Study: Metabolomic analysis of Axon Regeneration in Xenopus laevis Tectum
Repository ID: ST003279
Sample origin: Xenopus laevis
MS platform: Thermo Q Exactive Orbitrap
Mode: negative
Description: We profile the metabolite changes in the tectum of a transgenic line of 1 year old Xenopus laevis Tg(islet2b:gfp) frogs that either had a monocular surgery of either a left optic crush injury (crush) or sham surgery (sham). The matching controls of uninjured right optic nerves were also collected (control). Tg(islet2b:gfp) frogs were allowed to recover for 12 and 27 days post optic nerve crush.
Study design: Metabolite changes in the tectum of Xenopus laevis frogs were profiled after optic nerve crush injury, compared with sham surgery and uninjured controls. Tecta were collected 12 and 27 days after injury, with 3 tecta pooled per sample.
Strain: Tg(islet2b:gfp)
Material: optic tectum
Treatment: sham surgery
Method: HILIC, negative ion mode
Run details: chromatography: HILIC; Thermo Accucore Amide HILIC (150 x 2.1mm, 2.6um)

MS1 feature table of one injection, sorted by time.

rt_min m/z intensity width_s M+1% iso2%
14.56 264.935 3.5e3 9 - -
14.56 262.976 2.9e3 9 - -
14.56 110.898 2.8e3 7 - -
14.56 311.169 2.8e3 6 - -
14.56 158.938 2.4e3 10 - -
14.56 332.922 1.9e3 4 - -
14.56 156.886 1.5e3 12 - -
14.56 252.109 1.5e3 7 - -
14.56 224.077 1.2e3 7 - -
14.58 134.864 3.5e4 5 - -
14.58 218.093 3.5e4 9 12 -
14.58 255.822 3.4e4 7 - -
14.58 205.839 2.3e4 7 - -
14.58 207.836 2.1e4 9 - -
14.58 219.855 1.9e4 5 - -
14.58 128.959 1.9e4 6 - -
14.58 221.852 1.8e4 5 - -
14.58 92.927 1.4e4 6 - -
14.58 119.034 1.2e4 7 - -
14.58 381.161 1.1e4 9 - -
14.58 94.989 1.1e4 4 - -
14.58 94.924 8.9e3 6 - -
14.58 209.834 8.3e3 6 - -
14.58 127.000 6.9e3 5 - -
14.58 223.849 5.6e3 5 - -
14.58 142.909 5.5e3 10 - -
14.58 118.930 4.6e3 7 - -
14.58 108.901 3.7e3 6 - -
14.58 166.834 3.1e3 12 - -
14.58 96.986 2.9e3 7 - -
14.58 240.005 2.4e3 12 - -
14.58 231.071 2.4e3 7 - -
14.58 163.988 2.1e3 10 - -
14.58 339.200 2.0e3 7 - -
14.58 87.730 2.0e3 8 - -
14.58 213.970 1.9e3 7 - -
14.58 165.985 1.5e3 6 - -
14.58 87.731 1.3e3 18 - -
14.58 96.921 1.3e3 10 - -
14.58 242.002 1.2e3 7 - -
14.60 413.650 1.4e3 16 - -
14.60 411.653 1.2e3 10 - -
14.61 134.865 3.3e4 7 - -
14.61 421.227 1.5e4 6 - -
14.61 116.927 9.1e3 10 - -
14.61 135.970 6.5e3 10 - -
14.61 170.944 5.1e3 7 - -
14.61 125.899 4.0e3 10 - -
14.61 179.892 2.1e3 9 - -
14.61 245.947 2.1e3 7 - -
14.61 203.844 1.9e3 12 - -
14.61 174.045 1.8e3 10 - -
14.75 144.923 2.3e4 4 - -
14.75 136.891 1.6e4 4 - -
14.75 140.912 1.5e4 4 - -
14.75 164.836 1.2e4 4 - -
14.75 253.827 6.2e3 9 - -
14.75 173.084 6.1e3 4 - -
14.75 197.812 6.0e3 6 - -
14.75 138.859 5.3e3 7 - -
14.75 195.815 4.0e3 5 - -
14.75 127.896 2.1e3 12 - -
14.75 228.903 1.4e3 21 - -
14.79 197.038 5.7e3 12 - -
14.81 84.950 4.4e4 4 - -
14.81 134.865 4.1e4 4 - -
14.81 205.839 3.9e4 7 - -
14.81 207.836 3.6e4 7 - -
14.81 219.855 3.1e4 6 - -
14.81 180.972 3.1e4 4 - -
14.81 128.959 3.1e4 4 - -
14.81 221.852 2.8e4 7 - -
14.81 136.862 2.8e4 7 - -
14.81 198.808 2.8e4 6 - -
14.81 421.227 2.8e4 4 23 -
14.81 259.816 2.4e4 6 - -
14.81 92.006 2.3e4 4 - -
14.81 119.034 2.2e4 4 - -
14.81 116.927 2.0e4 6 - -
14.81 148.007 1.9e4 7 - -
14.81 381.161 1.9e4 6 - -
14.81 161.841 1.9e4 6 - -
14.81 196.811 1.8e4 7 - -
14.81 164.835 1.6e4 4 - -
14.81 123.901 1.6e4 7 - -
14.81 248.961 1.5e4 4 - -
14.81 162.842 1.4e4 7 15 -
14.81 190.894 1.4e4 7 - -
14.81 127.000 1.3e4 4 - -
14.81 200.805 1.3e4 6 - -
14.81 153.868 1.2e4 7 - -
14.81 136.861 1.2e4 4 - -
14.81 92.927 1.2e4 4 - -
14.81 186.103 1.2e4 6 - -
14.81 129.975 1.1e4 4 - -
14.81 119.946 1.1e4 7 - -
14.81 166.915 1.1e4 6 - -
14.81 116.003 1.0e4 9 - -
14.81 200.119 1.0e4 8 - -
14.81 214.135 1.0e4 7 - -
14.81 209.834 1.0e4 6 - -
14.81 167.836 8.9e3 6 - -
14.81 93.007 8.7e3 4 - -
14.81 142.909 8.6e3 7 - -
14.81 280.070 8.3e3 10 - -
14.81 223.849 8.3e3 7 - -
14.81 94.924 8.1e3 4 - -
14.81 155.865 7.9e3 6 - -
14.81 146.965 7.6e3 4 - -
14.81 211.065 7.3e3 8 - -
14.81 194.988 7.2e3 4 - -
14.81 169.833 6.5e3 7 - -
14.81 222.080 6.5e3 6 - -
14.81 383.158 6.5e3 5 - -
14.81 170.944 6.4e3 6 - -
14.81 155.873 6.4e3 6 - -
14.81 250.112 6.2e3 7 - -
14.81 125.899 6.2e3 7 - -
14.81 316.948 6.1e3 4 - -
14.81 108.901 5.9e3 8 - -
14.81 118.930 5.9e3 6 - -
14.81 196.947 5.9e3 5 - -
14.81 311.169 5.8e3 5 - -
14.81 94.989 5.7e3 4 - -
14.81 219.097 5.6e3 7 - -
14.81 278.073 5.5e3 6 - -
14.81 262.976 5.5e3 4 - -
14.81 238.932 5.5e3 4 - -
14.81 70.945 5.3e3 9 - -
14.81 173.084 5.2e3 3 - -
14.81 163.838 5.1e3 6 - -
14.81 166.835 5.1e3 9 - -
14.81 110.898 5.1e3 4 - -
14.81 264.935 4.7e3 4 - -
14.81 211.973 4.4e3 10 - -
14.81 121.943 4.3e3 4 - -
14.81 150.941 4.1e3 5 - -
14.81 158.846 3.7e3 7 - -
14.81 330.964 3.4e3 6 - -
14.81 261.814 3.1e3 17 - -
14.81 332.922 3.1e3 6 - -
14.81 88.003 3.0e3 5 - -
14.81 232.109 2.4e3 3 - -
14.81 265.148 2.3e3 8 - -
14.81 192.051 1.4e3 18 - -
14.81 243.755 1.1e3 8 - -
14.88 107.993 1.2e4 4 - -
14.88 94.989 9.1e3 4 - -
14.88 162.842 4.9e3 5 - -
14.93 160.841 3.9e4 4 - -
14.93 221.852 2.1e4 4 - -
14.93 128.959 1.8e4 7 - -
14.93 136.861 9.3e3 5 - -
14.93 127.000 8.4e3 5 - -
14.93 167.836 6.8e3 4 - -
14.95 82.971 3.9e4 4 - -
14.95 84.950 3.8e4 5 - -
14.95 116.927 1.9e4 5 - -
14.95 92.006 1.7e4 6 - -
14.95 186.103 9.1e3 4 - -
14.95 136.891 8.9e3 5 - -
14.95 93.007 6.1e3 4 - -
14.95 107.993 5.3e3 4 - -
14.95 197.812 4.8e3 3 - -
